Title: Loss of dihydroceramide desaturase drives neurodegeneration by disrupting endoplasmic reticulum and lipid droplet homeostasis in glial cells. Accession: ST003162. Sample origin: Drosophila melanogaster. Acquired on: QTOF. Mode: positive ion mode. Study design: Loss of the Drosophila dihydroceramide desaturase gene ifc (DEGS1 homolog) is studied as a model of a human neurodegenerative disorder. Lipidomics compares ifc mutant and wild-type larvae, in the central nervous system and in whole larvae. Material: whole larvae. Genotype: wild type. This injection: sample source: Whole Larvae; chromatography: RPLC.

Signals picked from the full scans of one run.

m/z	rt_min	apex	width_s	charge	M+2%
287.184	1.88	1.8e3	4	-	-
384.296	1.88	9.2e3	4	1	-
1016.690	1.88	2.1e3	8	-	-
320.257	1.88	1.6e3	12	-	-
227.206	1.88	1.5e3	19	-	-
288.290	1.88	1.5e3	28	-	-
257.175	1.88	1.4e3	3	-	-
115.079	1.88	1.4e3	3	-	-
389.252	1.89	3.6e3	5	1	-
295.147	1.89	2.0e3	25	-	-
101.059	1.89	1.7e3	8	-	-
212.201	1.89	1.5e3	4	-	-
315.265	1.90	3.4e3	4	-	-
425.136	1.92	3.6e3	4	1	-
387.181	1.93	3.5e3	4	1	-
488.301	1.93	2.5e3	3	1	-
416.337	1.93	1.6e3	4	-	-
139.122	1.93	1.6e3	29	-	-
258.891	1.93	1.5e3	20	-	-
324.228	1.93	1.4e3	5	-	-
274.183	1.94	1.8e3	4	-	-
189.113	1.95	1.9e3	6	-	-
1118.059	1.96	2.3e3	20	-	-
1118.261	1.96	2.3e3	29	-	-
217.998	1.96	2.1e3	8	-	-
122.054	1.96	1.7e3	24	-	-
131.070	1.97	3.2e3	5	-	-
1118.358	1.97	1.9e3	11	-	-
440.322	1.98	4.3e3	5	1	-
155.129	1.98	3.7e3	27	-	-
228.196	1.98	4.0e3	6	-	-
368.265	1.98	2.9e3	4	-	-
1118.460	1.98	1.8e3	11	-	-
98.060	1.98	1.8e3	3	-	-
330.264	1.99	6.1e3	5	1	-
261.110	1.99	4.6e3	4	-	-
163.075	1.99	3.3e3	4	-	-
239.126	1.99	2.9e3	2	-	-
277.084	1.99	2.2e3	4	-	-
206.190	1.99	1.8e3	5	-	-
95.084	1.99	1.5e3	31	-	-
374.185	1.99	1.5e3	3	-	-
442.337	2.00	8.0e3	5	1	-
233.173	2.00	1.7e3	5	-	-
947.941	2.00	1.6e3	8	-	-
323.243	2.00	1.5e3	3	-	-
137.046	2.01	2.9e3	46	-	-
194.190	2.01	1.8e3	3	-	-
340.269	2.02	3.3e3	4	-	-
456.331	2.02	3.0e3	4	1	-
477.194	2.02	2.9e3	4	1	37
142.117	2.02	1.9e3	25	-	-
563.051	2.02	1.6e3	26	-	-
878.022	2.02	1.5e3	6	-	-
279.216	2.03	2.1e3	8	-	-
517.362	2.03	2.0e3	4	1	-
1016.507	2.03	1.8e3	27	-	-
957.933	2.03	1.7e3	7	-	-
1117.859	2.03	1.4e3	3	-	-
301.197	2.03	2.5e3	4	-	-
628.383	2.04	6.1e3	3	1	-
324.288	2.05	2.1e3	6	-	-
77.036	2.06	3.7e3	5	-	-
93.067	2.06	3.4e3	5	-	-
542.248	2.06	2.6e3	4	1	-
132.100	2.06	2.2e3	9	-	-
527.284	2.06	1.8e3	4	1	-
129.052	2.06	1.6e3	4	-	-
103.052	2.06	1.5e3	5	-	-
811.308	2.06	1.5e3	3	1	-
247.151	2.06	1.4e3	1	-	-
409.160	2.07	9.6e3	4	1	8
446.242	2.07	9.3e3	5	-	-
157.080	2.07	6.3e3	22	-	-
476.226	2.07	3.5e3	4	1	-
281.099	2.07	3.0e3	4	-	-
369.167	2.07	2.4e3	3	1	-
447.252	2.07	2.3e3	4	-	-
122.051	2.07	1.7e3	3	-	-
448.235	2.07	1.7e3	5	1	-
111.054	2.07	1.7e3	24	-	-
158.089	2.07	1.4e3	15	-	-
163.113	2.08	1.9e3	4	-	-
533.248	2.08	1.8e3	5	-	-
79.052	2.08	1.4e3	8	-	-
380.212	2.08	2.8e3	4	1	-
279.091	2.09	7.0e3	4	1	-
630.399	2.10	5.8e3	3	1	-
113.060	2.10	4.4e3	4	-	-
268.104	2.10	1.8e3	22	-	-
232.140	2.10	1.6e3	7	-	-
958.120	2.10	1.5e3	2	-	-
113.080	2.10	1.4e3	18	-	-
196.205	2.11	2.5e3	4	-	-
87.042	2.11	2.0e3	5	-	-
878.193	2.11	1.4e3	15	-	-
498.363	2.12	3.8e3	5	1	-
426.306	2.13	2.0e3	5	1	-
208.205	2.13	1.4e3	4	-	-
947.849	2.13	1.7e3	6	-	-
